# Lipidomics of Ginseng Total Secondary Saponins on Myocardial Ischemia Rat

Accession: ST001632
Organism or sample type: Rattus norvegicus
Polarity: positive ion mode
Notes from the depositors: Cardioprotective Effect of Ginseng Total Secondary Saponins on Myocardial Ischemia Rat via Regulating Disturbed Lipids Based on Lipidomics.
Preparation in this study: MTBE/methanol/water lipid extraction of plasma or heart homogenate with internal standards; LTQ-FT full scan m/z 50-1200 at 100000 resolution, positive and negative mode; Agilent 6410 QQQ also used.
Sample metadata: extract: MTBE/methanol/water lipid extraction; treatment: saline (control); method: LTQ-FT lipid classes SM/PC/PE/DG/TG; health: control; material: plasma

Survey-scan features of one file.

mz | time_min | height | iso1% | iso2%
947.781 | 15.15 | 2.5e5 | 60 | 21
448.385 | 15.15 | 8.0e4 | 50 | -
903.730 | 15.19 | 3.1e4 | - | -
704.634 | 15.21 | 9.4e4 | 49 | -
927.740 | 15.22 | 7.4e4 | 67 | -
910.787 | 15.24 | 3.0e4 | - | -
922.786 | 15.25 | 1.8e6 | 64 | 18
973.798 | 15.27 | 9.7e4 | - | -
666.618 | 15.28 | 1.7e5 | 59 | -
436.384 | 15.28 | 1.4e5 | - | -
820.739 | 15.28 | 1.1e5 | - | -
461.393 | 15.28 | 4.1e4 | - | -
948.802 | 15.30 | 2.6e5 | 64 | -
872.829 | 15.30 | 4.7e4 | - | -
872.684 | 15.30 | 4.2e4 | - | -
872.668 | 15.31 | 7.7e4 | - | -
925.785 | 15.31 | 5.3e4 | - | -
872.903 | 15.31 | 3.7e4 | - | -
846.755 | 15.33 | 9.2e5 | 57 | 17
680.515 | 15.33 | 9.7e4 | - | -
872.769 | 15.34 | 8.4e6 | 57 | 18
877.726 | 15.34 | 1.1e5 | 62 | -
575.503 | 15.34 | 9.3e4 | - | -
436.393 | 15.34 | 4.3e4 | - | -
898.786 | 15.36 | 1.6e6 | 73 | 18
436.385 | 15.36 | 2.2e5 | 50 | -
893.698 | 15.37 | 4.5e4 | - | -
718.649 | 15.43 | 1.4e5 | 47 | -
924.801 | 15.48 | 1.6e6 | 61 | 20
945.732 | 15.48 | 3.7e4 | 63 | -
950.818 | 15.49 | 2.1e5 | 57 | 27
701.493 | 15.49 | 1.9e5 | - | -
975.813 | 15.49 | 1.3e5 | 59 | -
930.761 | 15.49 | 4.7e4 | - | -
834.755 | 15.52 | 1.2e5 | 52 | -
860.770 | 15.57 | 2.1e5 | 64 | 18
886.786 | 15.57 | 1.3e5 | 60 | -
898.785 | 15.58 | 1.6e6 | 60 | 19
919.716 | 15.58 | 4.6e4 | 54 | -
449.393 | 15.58 | 2.9e4 | 88 | -
809.623 | 15.60 | 2.4e4 | - | -
946.735 | 15.60 | 1.8e4 | - | -
949.797 | 15.61 | 9.9e4 | 84 | -
903.742 | 15.63 | 6.3e4 | 70 | -
924.732 | 15.63 | 1.4e4 | - | -
925.763 | 15.63 | 1.1e4 | - | -
923.792 | 15.64 | 1.9e4 | - | -
912.800 | 15.69 | 2.5e4 | - | -
976.832 | 15.69 | 1.5e4 | - | -
758.570 | 15.70 | 1.1e4 | - | -
880.746 | 15.78 | 5.5e4 | - | -
437.392 | 15.79 | 1.2e5 | - | -
895.714 | 15.79 | 6.7e4 | - | -
848.770 | 15.81 | 1.6e6 | 54 | 14
874.749 | 15.81 | 2.1e5 | - | -
822.754 | 15.81 | 1.0e5 | - | -
874.820 | 15.82 | 5.3e4 | - | -
437.894 | 15.84 | 1.0e5 | - | -
875.829 | 15.84 | 5.5e4 | - | -
848.734 | 15.84 | 4.5e4 | - | -
437.400 | 15.84 | 3.8e4 | - | -
874.785 | 15.85 | 7.6e6 | 60 | 18
875.752 | 15.85 | 1.3e5 | - | -
879.741 | 15.85 | 1.1e5 | - | -
575.503 | 15.85 | 7.0e4 | - | -
900.801 | 15.87 | 8.8e5 | 68 | 20
925.796 | 15.87 | 3.3e5 | 67 | 15
875.730 | 15.90 | 6.1e4 | - | -
880.744 | 15.91 | 7.7e4 | - | -
601.520 | 15.91 | 4.8e4 | - | -
815.581 | 15.96 | 4.1e4 | - | -
926.817 | 15.97 | 4.7e5 | 61 | 22
952.833 | 16.00 | 6.3e4 | 62 | -
872.770 | 16.03 | 5.5e4 | - | -
810.755 | 16.06 | 4.0e4 | - | -
896.770 | 16.08 | 2.2e4 | - | -
905.757 | 16.09 | 2.7e4 | - | -
922.788 | 16.09 | 1.9e4 | - | -
836.770 | 16.11 | 7.5e4 | 50 | -
927.779 | 16.11 | 1.1e4 | - | -
888.801 | 16.12 | 1.7e5 | 51 | -
862.786 | 16.12 | 1.7e5 | 76 | 20
951.813 | 16.12 | 2.4e4 | - | -
900.762 | 16.12 | 1.7e4 | - | -
873.774 | 16.14 | 2.8e4 | - | -
903.810 | 16.14 | 1.8e4 | - | -
701.493 | 16.15 | 1.4e5 | 40 | 10
914.817 | 16.15 | 2.4e4 | 77 | -
926.776 | 16.15 | 8.6e3 | - | -
932.775 | 16.17 | 1.6e4 | - | -
758.569 | 16.19 | 1.6e4 | - | -
921.774 | 16.20 | 1.2e4 | - | -
717.466 | 16.20 | 1.1e4 | - | -
690.618 | 16.20 | 9.2e3 | - | -
934.858 | 16.25 | 1.9e4 | 62 | -
588.410 | 16.25 | 1.9e4 | - | -
810.601 | 16.25 | 1.2e4 | 46 | -
920.769 | 16.26 | 1.8e4 | - | -
923.791 | 16.26 | 1.3e4 | - | -
895.715 | 16.26 | 1.0e4 | - | -
566.428 | 16.29 | 1.7e4 | - | -
898.734 | 16.34 | 1.8e4 | - | -
824.770 | 16.37 | 1.0e5 | - | -
901.796 | 16.39 | 3.4e4 | - | -
928.832 | 16.40 | 9.8e4 | 71 | -
850.786 | 16.42 | 7.0e5 | 63 | 15
927.812 | 16.42 | 1.8e5 | 49 | -
897.729 | 16.42 | 4.7e4 | - | -
876.801 | 16.43 | 3.2e6 | 62 | 19
902.817 | 16.43 | 5.7e5 | 66 | 19
438.400 | 16.43 | 7.5e4 | 63 | -
825.774 | 16.45 | 4.5e4 | - | -
881.757 | 16.46 | 9.3e4 | 58 | -
877.767 | 16.46 | 5.3e4 | - | -
898.732 | 16.46 | 2.3e4 | - | -
701.493 | 16.54 | 1.4e5 | 38 | -
873.774 | 16.54 | 2.8e4 | - | -
923.790 | 16.60 | 1.2e4 | - | -
896.770 | 16.63 | 1.4e4 | - | -
681.518 | 16.63 | 6.1e3 | - | -
955.853 | 16.66 | 1.3e4 | - | -
936.874 | 16.67 | 3.7e4 | 84 | -
916.833 | 16.67 | 3.4e4 | 68 | -
922.787 | 16.67 | 1.4e4 | - | -
922.861 | 16.67 | 7.3e3 | - | -
879.740 | 16.67 | 7.0e3 | - | -
759.573 | 16.67 | 6.2e3 | - | -
864.802 | 16.69 | 6.8e4 | 66 | 21
838.786 | 16.69 | 4.7e4 | 48 | -
890.817 | 16.71 | 9.1e4 | 59 | 17
954.849 | 16.71 | 2.1e4 | - | -
930.840 | 16.72 | 1.4e4 | - | -
901.806 | 16.74 | 6.2e3 | - | -
806.569 | 16.77 | 6.8e3 | - | -
849.773 | 16.78 | 8.1e3 | - | -
810.601 | 16.82 | 1.7e4 | 48 | -
588.410 | 16.83 | 2.0e4 | 28 | -
870.754 | 16.83 | 5.9e3 | - | -
921.773 | 16.91 | 1.1e4 | - | -
425.215 | 16.94 | 8.3e3 | - | -
894.756 | 16.94 | 5.9e3 | - | -
758.569 | 16.97 | 1.3e4 | - | -
930.848 | 16.99 | 8.5e4 | 69 | 21
936.874 | 16.99 | 3.1e4 | 81 | -
909.788 | 16.99 | 2.3e4 | - | -
632.634 | 16.99 | 1.5e4 | - | -
566.428 | 16.99 | 1.4e4 | - | -
936.808 | 16.99 | 6.5e3 | - | -
956.864 | 17.00 | 2.0e4 | 84 | -
703.500 | 17.00 | 1.0e4 | - | -
878.817 | 17.04 | 3.8e5 | 59 | 18
904.833 | 17.04 | 3.2e5 | 60 | 19
852.801 | 17.04 | 1.7e5 | 65 | 20
883.773 | 17.04 | 2.9e4 | 51 | -
925.762 | 17.04 | 1.6e4 | - | -
910.792 | 17.04 | 1.5e4 | - | -
857.758 | 17.04 | 1.2e4 | - | -
875.812 | 17.04 | 7.8e3 | - | -
899.747 | 17.05 | 1.7e4 | - | -
809.623 | 17.05 | 1.2e4 | - | -
717.467 | 17.08 | 8.6e3 | - | -
905.797 | 17.08 | 6.1e3 | - | -
897.774 | 17.14 | 9.0e3 | - | -
589.412 | 17.19 | 6.5e3 | - | -
848.770 | 17.21 | 8.7e3 | 82 | -
425.215 | 17.21 | 8.1e3 | - | -
901.805 | 17.22 | 5.8e3 | - | -
921.774 | 17.24 | 8.4e3 | - | -
924.803 | 17.24 | 6.4e3 | - | -
898.786 | 17.25 | 1.1e4 | - | -
867.821 | 17.33 | 1.6e4 | 44 | -
944.865 | 17.38 | 1.4e4 | 63 | -
899.792 | 17.38 | 7.0e3 | - | -
879.742 | 17.38 | 5.7e3 | - | -
696.537 | 17.38 | 5.6e3 | - | -
918.849 | 17.40 | 2.9e4 | 60 | 21
866.818 | 17.40 | 2.8e4 | - | -
892.833 | 17.40 | 2.8e4 | 68 | -
782.569 | 17.40 | 1.3e4 | - | -
786.601 | 17.40 | 1.1e4 | 42 | -
956.865 | 17.40 | 1.1e4 | 76 | -
970.881 | 17.40 | 1.0e4 | - | -
982.881 | 17.40 | 9.0e3 | - | -
413.266 | 17.44 | 6.6e3 | - | -
1008.897 | 17.48 | 6.5e3 | - | -
806.569 | 17.52 | 7.8e3 | - | -
888.874 | 17.60 | 7.1e3 | - | -
759.573 | 17.65 | 6.8e3 | - | -
413.266 | 17.65 | 5.5e3 | - | -
958.880 | 17.67 | 3.4e4 | 66 | -
681.517 | 17.67 | 7.3e3 | - | -
880.833 | 17.76 | 9.1e4 | 61 | 20
906.849 | 17.76 | 6.8e4 | 64 | 23
932.864 | 17.76 | 4.9e4 | 61 | 20
984.896 | 17.78 | 2.1e4 | 65 | -
696.538 | 17.79 | 7.8e3 | - | -
589.413 | 17.79 | 7.5e3 | - | -
877.806 | 17.83 | 8.8e3 | - | -
970.880 | 17.84 | 6.4e3 | - | -
898.787 | 17.89 | 6.0e3 | - | -
425.215 | 17.91 | 1.1e4 | - | -
900.802 | 17.97 | 6.7e3 | 67 | -
924.803 | 18.03 | 5.7e3 | - | -
806.569 | 18.06 | 6.8e3 | - | -
920.864 | 18.10 | 2.2e4 | 75 | -
894.848 | 18.10 | 1.5e4 | 61 | -
947.883 | 18.11 | 1.7e4 | - | -
972.896 | 18.11 | 1.3e4 | 55 | -
984.896 | 18.16 | 6.2e3 | - | -
946.880 | 18.18 | 2.1e4 | - | -
806.569 | 18.24 | 6.6e3 | - | -
425.215 | 18.27 | 1.1e4 | - | -
811.604 | 18.29 | 8.9e3 | - | -
425.215 | 18.37 | 1.3e4 | - | -
589.413 | 18.37 | 6.6e3 | - | -
848.770 | 18.39 | 7.5e3 | - | -
1013.933 | 18.43 | 5.6e3 | - | -
703.500 | 18.43 | 5.1e3 | - | -
1012.928 | 18.50 | 8.7e3 | - | -
934.880 | 18.51 | 2.4e4 | 84 | 32
960.896 | 18.53 | 3.4e4 | 81 | 38
986.911 | 18.53 | 2.7e4 | 61 | 21
908.864 | 18.53 | 2.2e4 | 55 | -
923.790 | 18.63 | 5.1e3 | - | -
759.573 | 18.72 | 7.6e3 | - | -
975.914 | 18.90 | 7.6e3 | - | -
921.774 | 18.90 | 5.5e3 | - | -
948.896 | 18.92 | 1.3e4 | 62 | -
922.880 | 18.92 | 1.3e4 | 93 | -
974.912 | 18.95 | 1.5e4 | - | -
681.518 | 18.96 | 6.3e3 | - | -
922.789 | 19.14 | 9.0e3 | - | -
425.215 | 19.17 | 1.1e4 | - | -
794.603 | 19.21 | 5.8e3 | - | -
1014.943 | 19.27 | 8.6e3 | - | -
964.918 | 19.27 | 5.5e3 | - | -
962.912 | 19.34 | 2.3e4 | 74 | -
988.927 | 19.34 | 2.0e4 | 74 | 29
936.896 | 19.37 | 1.6e4 | 68 | -
1015.947 | 19.37 | 5.2e3 | - | -
783.573 | 19.48 | 5.6e3 | - | -
922.787 | 19.71 | 7.1e3 | - | -
976.927 | 19.72 | 6.6e3 | 68 | -
950.911 | 19.77 | 7.1e3 | 72 | -
787.604 | 19.95 | 5.2e3 | - | -
922.786 | 20.05 | 6.2e3 | - | -
877.805 | 20.08 | 5.4e3 | - | -
803.543 | 20.10 | 8.6e3 | - | -
990.943 | 20.13 | 1.1e4 | - | -
681.518 | 20.13 | 5.6e3 | - | -
413.266 | 20.15 | 8.2e3 | - | -
1016.957 | 20.15 | 5.2e3 | - | -
964.927 | 20.16 | 8.7e3 | - | -
991.946 | 20.21 | 8.6e3 | - | -
811.604 | 20.21 | 8.5e3 | - | -
965.931 | 20.21 | 7.4e3 | - | -
794.603 | 20.21 | 6.0e3 | - | -
810.626 | 20.46 | 6.0e3 | - | -
425.215 | 20.65 | 1.3e4 | - | -
786.601 | 20.65 | 8.5e3 | - | -
759.572 | 20.78 | 6.8e3 | - | -
896.770 | 20.78 | 5.3e3 | - | -
425.215 | 20.98 | 1.2e4 | - | -
413.266 | 21.07 | 9.5e3 | - | -
921.773 | 21.07 | 5.6e3 | - | -
681.518 | 21.58 | 5.6e3 | - | -
425.215 | 21.59 | 1.4e4 | - | -
671.575 | 21.66 | 5.1e3 | - | -
696.538 | 21.77 | 5.7e3 | - | -
783.573 | 21.90 | 5.8e3 | - | -
413.266 | 22.02 | 6.8e3 | - | -
782.569 | 22.03 | 8.6e3 | - | -
896.771 | 22.08 | 5.7e3 | - | -
681.518 | 22.08 | 5.4e3 | - | -
413.266 | 22.43 | 8.6e3 | - | -
921.773 | 22.49 | 5.6e3 | - | -
787.605 | 22.80 | 5.2e3 | - | -
413.266 | 23.16 | 8.9e3 | - | -
783.572 | 23.18 | 5.2e3 | - | -
425.215 | 23.37 | 1.4e4 | - | -
425.215 | 23.55 | 1.3e4 | - | -
921.774 | 23.65 | 5.5e3 | - | -
